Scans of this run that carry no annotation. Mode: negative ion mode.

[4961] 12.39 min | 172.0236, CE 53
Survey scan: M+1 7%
mass = [61.988,82.975,89.025,91.975,97.950,142.867,149.892,153.877]
intensity = [100.00,5.95,6.87,7.94,5.52,5.97,6.95,6.04]

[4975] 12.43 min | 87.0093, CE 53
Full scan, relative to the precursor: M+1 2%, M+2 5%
mass = [53.615,55.194,87.009]
intensity = [16.67,13.89,100.00]

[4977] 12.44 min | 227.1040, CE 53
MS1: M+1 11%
mass = [59.309,78.844,84.465,99.097,155.085,218.343,227.105]
intensity = [35.45,41.09,35.13,44.38,49.44,46.66,100.00]

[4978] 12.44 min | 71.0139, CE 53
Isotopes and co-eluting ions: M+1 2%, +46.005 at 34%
mass = [66.100,67.283,71.014]
intensity = [48.17,37.28,100.00]

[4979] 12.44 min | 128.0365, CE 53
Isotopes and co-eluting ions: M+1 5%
mass = [61.735,73.417,128.037]
intensity = [51.90,60.74,100.00]

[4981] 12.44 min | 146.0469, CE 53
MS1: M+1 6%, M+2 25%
mass = [55.071,102.057,128.036,146.047]
intensity = [34.47,100.00,41.82,55.13]

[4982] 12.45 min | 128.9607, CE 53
mass = [52.632,61.788,63.592,67.390,89.375,111.743]
intensity = [77.49,88.48,100.00,85.79,88.82,85.64]

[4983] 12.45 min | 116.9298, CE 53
mass = [52.968,62.024,71.051,73.030,82.099,85.915,99.927]
intensity = [51.29,61.49,65.77,82.88,59.22,53.91,100.00]

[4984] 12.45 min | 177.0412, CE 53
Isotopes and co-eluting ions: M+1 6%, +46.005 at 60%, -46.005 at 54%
mass = [51.961,56.917,57.064,59.014,59.940,133.935,162.823]
intensity = [48.22,48.66,51.71,100.00,46.31,55.27,68.41]

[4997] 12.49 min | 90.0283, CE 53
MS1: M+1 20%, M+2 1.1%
mass = [52.953,54.026,61.993,90.028]
intensity = [3.46,3.48,4.19,100.00]

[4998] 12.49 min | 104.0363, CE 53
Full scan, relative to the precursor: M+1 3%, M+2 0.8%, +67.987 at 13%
mass = [70.022,72.009,74.025,85.050,104.036]
intensity = [7.47,65.38,100.00,7.56,54.88]

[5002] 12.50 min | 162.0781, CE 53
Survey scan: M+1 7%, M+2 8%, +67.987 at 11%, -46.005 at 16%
mass = [58.235,59.438,61.356,61.359,70.005,74.605,84.679,95.250,144.068,162.078]
intensity = [26.86,25.76,33.28,27.66,31.42,26.10,30.88,34.77,59.38,100.00]

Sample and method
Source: Rattus norvegicus
Instrument: Thermo Q Exactive Orbitrap
Study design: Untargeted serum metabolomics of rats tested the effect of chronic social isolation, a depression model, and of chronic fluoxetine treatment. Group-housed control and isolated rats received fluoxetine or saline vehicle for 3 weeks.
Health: control (group housed)
Treatment: fluoxetine
Dose: 15 mg/kg/day
Time: 3 weeks treatment
Material: serum
Title: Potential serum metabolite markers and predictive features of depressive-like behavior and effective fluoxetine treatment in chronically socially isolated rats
